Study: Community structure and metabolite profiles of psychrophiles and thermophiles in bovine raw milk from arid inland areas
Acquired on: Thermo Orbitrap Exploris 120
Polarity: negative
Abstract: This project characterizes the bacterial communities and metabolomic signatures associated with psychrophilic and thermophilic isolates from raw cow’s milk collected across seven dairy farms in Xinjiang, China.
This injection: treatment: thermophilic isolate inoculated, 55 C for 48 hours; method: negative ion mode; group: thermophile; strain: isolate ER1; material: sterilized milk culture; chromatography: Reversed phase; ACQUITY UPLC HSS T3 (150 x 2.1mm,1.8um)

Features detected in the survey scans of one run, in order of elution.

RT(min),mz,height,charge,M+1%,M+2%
4.96,545.1209,3.3e4,-,-,-
4.96,165.0558,4.0e4,-,-,-
4.96,318.9332,2.7e4,-,-,-
4.96,607.0267,2.5e4,-,-,-
4.96,570.0975,2.2e4,-,-,-
4.97,314.9391,8.2e4,1,16,94
4.97,118.9664,1.1e4,-,-,-
4.97,182.0097,1.1e4,-,-,-
4.97,200.9864,1.1e4,-,-,-
4.97,296.8296,1.1e4,-,-,-
4.97,535.0025,1.1e4,-,-,-
4.98,297.1152,1.8e4,-,-,-
4.98,623.2402,1.5e4,-,-,-
4.98,411.0735,1.3e4,-,-,-
4.98,464.2809,1.1e4,-,-,-
4.98,313.2387,1.1e5,1,25,-
4.98,251.1654,3.0e4,-,-,-
4.98,114.0562,1.8e4,-,-,-
4.98,370.9911,1.0e4,-,-,-
4.98,292.8369,1.0e4,-,-,-
4.99,355.1947,1.4e4,-,-,-
4.99,195.9148,1.0e4,-,-,-
4.99,194.9152,2.7e4,-,-,-
5.00,157.0871,1.0e4,-,-,-
5.00,297.1626,3.6e4,-,-,-
5.00,267.1603,1.6e4,-,-,-
5.00,360.1089,1.2e4,-,-,-
5.01,415.0463,4.0e4,1,27,-
5.01,235.9537,2.4e4,-,-,-
5.01,297.2074,1.8e4,-,-,-
5.01,227.1655,1.2e4,-,-,-
5.02,471.0396,6.7e4,1,25,-
5.02,388.9193,1.5e4,-,-,-
5.02,103.0402,1.1e4,-,-,-
5.02,337.0155,1.1e4,-,-,-
5.02,407.1566,1.0e4,-,-,-
5.02,114.9349,8.0e4,-,-,-
5.02,779.1466,4.5e4,1,20,-
5.02,483.2060,3.5e4,1,21,-
5.02,373.2021,1.6e4,-,-,-
5.02,238.0835,1.1e4,-,-,-
5.02,288.0444,1.0e4,-,-,-
5.02,246.8867,2.6e4,-,-,-
5.02,394.8678,1.9e4,-,-,-
5.02,182.0208,1.6e4,-,-,-
5.02,218.8528,1.2e4,-,-,-
5.02,288.0667,1.1e4,-,-,-
5.03,350.8969,1.1e5,1,20,51
5.03,348.8999,9.5e4,1,15,-
5.03,111.0202,6.5e4,-,-,-
5.03,315.2544,1.2e4,-,-,-
5.03,335.2230,1.6e4,-,-,-
5.04,494.9697,2.2e4,-,-,-
5.04,193.9110,1.5e4,-,-,-
5.04,123.9021,8.3e4,-,-,-
5.04,385.0356,2.3e4,-,-,-
5.04,353.0138,1.2e4,-,-,-
5.04,885.6829,1.1e4,-,-,-
5.05,329.1760,2.7e4,-,-,-
5.05,324.0233,2.1e4,-,-,-
5.05,472.2407,1.3e4,-,-,-
5.05,183.0049,1.1e4,-,-,-
5.05,178.9031,1.0e4,-,-,-
5.05,118.9270,6.3e4,-,-,-
5.05,217.8540,4.4e4,-,-,-
5.05,124.9882,1.0e4,-,-,-
5.06,161.0359,3.2e4,-,-,-
5.06,291.1604,2.4e4,-,-,-
5.06,102.9570,1.4e4,-,-,-
5.06,322.0271,2.8e4,-,-,-
5.06,226.0651,1.1e4,-,-,-
5.06,272.8737,1.1e4,-,-,-
5.06,215.1288,1.1e4,-,-,-
5.07,382.1324,3.3e4,1,24,-
5.07,141.0195,1.2e4,-,-,-
5.07,180.9893,1.2e4,-,-,-
5.07,249.1497,1.3e5,1,19,-
5.07,381.1740,5.5e4,-,-,-
5.07,363.0518,3.7e4,-,-,-
5.07,407.1568,2.5e4,-,-,-
5.07,241.1810,1.4e4,-,-,-
5.07,164.0718,1.3e4,-,-,-
5.07,450.9953,1.1e4,-,-,-
5.08,263.1654,6.6e4,1,20,-
5.08,609.1336,5.6e4,1,26,-
5.08,657.1514,3.6e4,-,-,-
5.08,242.0459,1.8e4,-,-,-
5.08,350.9679,1.0e4,-,-,-
5.08,155.0100,1.8e4,-,-,-
5.08,709.0580,1.3e4,-,-,-
5.08,476.0354,1.2e4,-,-,-
5.08,527.1813,1.2e4,-,-,-
5.08,183.1027,1.1e4,-,-,-
5.08,268.8686,1.1e4,-,-,-
5.08,194.9885,1.1e4,-,-,-
5.09,573.1776,1.1e4,-,-,-
5.09,431.3379,8.4e4,1,29,-
5.09,179.0350,1.0e4,-,-,-
5.10,877.3724,5.8e4,1,43,17
5.10,288.0668,3.8e4,-,-,-
5.10,320.0162,1.5e4,-,-,-
5.10,173.9575,1.2e4,-,-,-
5.10,105.0194,1.1e4,-,-,-
5.10,167.0351,1.0e4,-,-,-
5.10,209.9342,1.3e4,-,-,-
5.10,349.0075,1.1e4,-,-,-
5.10,426.2000,1.1e4,-,-,-
5.11,131.0351,2.6e4,-,-,-
5.11,213.1133,1.0e4,-,-,-
5.11,154.9987,1.0e4,-,-,-
5.11,399.0510,9.2e4,1,31,-
5.11,843.1583,3.7e4,1,31,-
5.11,505.0562,1.2e4,-,-,-
5.11,278.2209,1.1e4,-,-,-
5.11,263.1782,1.0e4,-,-,-
5.11,289.0701,1.0e4,-,-,-
5.12,571.1143,6.4e4,1,18,-
5.12,164.9274,2.4e4,-,-,-
5.12,671.0398,2.3e4,-,-,-
5.12,478.9585,1.3e4,-,-,-
5.12,581.4354,1.2e4,-,-,-
5.12,578.0502,1.1e4,-,-,-
5.12,483.0672,1.7e4,-,-,-
5.12,148.9498,1.5e4,-,-,-
5.13,634.1099,2.1e4,-,-,-
5.13,241.0330,1.6e4,-,-,-
5.13,642.0924,1.2e4,-,-,-
5.13,304.9643,1.1e4,-,-,-
5.13,779.1467,2.5e4,-,-,-
5.13,439.1760,1.3e4,-,-,-
5.13,213.0257,1.2e4,-,-,-
5.13,211.0984,1.2e4,-,-,-
5.13,215.8769,1.1e4,-,-,-
5.14,333.2072,1.8e4,-,-,-
5.14,230.9863,1.2e4,-,-,-
5.14,327.2178,1.2e4,-,-,-
5.14,329.1525,1.0e4,-,-,-
5.14,159.0663,1.0e4,-,-,-
5.14,200.9864,1.2e4,-,-,-
5.14,212.1039,1.1e4,-,-,-
5.14,253.0930,1.1e4,-,-,-
5.14,312.2264,1.0e4,-,-,-
5.15,195.1391,1.3e5,1,14,-
5.15,317.1395,4.5e4,1,23,-
5.15,259.1664,4.2e4,-,-,-
5.15,457.1872,1.4e4,-,-,-
5.15,256.0760,1.2e4,-,-,-
5.15,623.4032,4.2e4,1,38,-
5.15,168.1394,2.4e4,-,-,-
5.15,197.9031,2.1e4,-,-,-
5.15,116.9340,2.0e4,-,-,-
5.15,209.9342,1.4e4,-,-,-
5.15,194.9243,1.4e4,-,-,-
5.15,563.0620,1.3e4,-,-,-
5.15,413.1970,1.1e4,-,-,-
5.16,187.1088,1.1e4,-,-,-
5.16,509.1699,1.4e4,-,-,-
5.16,260.9966,1.4e4,-,-,-
5.16,111.0089,1.3e4,-,-,-
5.16,298.8797,1.1e4,-,-,-
5.16,394.0171,1.1e4,-,-,-
5.16,227.1654,1.0e4,-,-,-
5.16,154.9657,1.0e4,-,-,-
5.17,286.9865,1.4e4,-,-,-
5.17,382.1762,1.4e4,-,-,-
5.17,208.0544,1.1e4,-,-,-
5.17,427.0459,3.0e4,-,-,-
5.17,212.0564,2.1e4,-,-,-
5.17,757.1804,1.4e4,-,-,-
5.17,420.0513,1.1e4,-,-,-
5.18,558.3304,5.4e4,1,31,-
5.18,604.3357,4.7e4,1,41,-
5.18,180.0304,1.9e4,-,-,-
5.18,246.0559,1.5e4,-,-,-
5.18,150.9980,1.4e4,-,-,-
5.18,311.1324,1.3e4,-,-,-
5.18,236.1054,1.1e4,-,-,-
5.18,218.8527,1.0e4,-,-,-
5.18,594.3068,2.5e4,-,-,-
5.18,676.2659,1.7e4,-,-,-
5.18,223.0284,1.5e4,-,-,-
5.18,316.8785,1.0e4,-,-,-
5.18,404.1046,1.0e4,-,-,-
5.19,721.1640,4.2e4,1,27,-
5.19,549.0831,3.9e4,-,-,-
5.19,374.2549,3.1e4,-,-,-
5.19,327.0910,3.0e4,-,-,-
5.19,213.0557,1.3e4,-,-,-
5.19,141.0195,1.2e4,-,-,-
5.19,115.0038,1.2e4,-,-,-
5.19,413.1965,1.1e4,-,-,-
5.19,858.6272,1.1e4,-,-,-
5.19,460.2708,2.7e4,-,-,-
5.19,300.9660,2.6e4,-,-,-
5.19,236.9792,1.6e4,-,-,-
5.20,673.1461,7.1e4,1,35,-
5.20,505.0567,2.9e4,-,-,-
5.20,213.0956,1.7e4,-,-,-
5.20,375.2579,1.3e4,-,-,-
5.20,423.1815,1.2e4,-,-,-
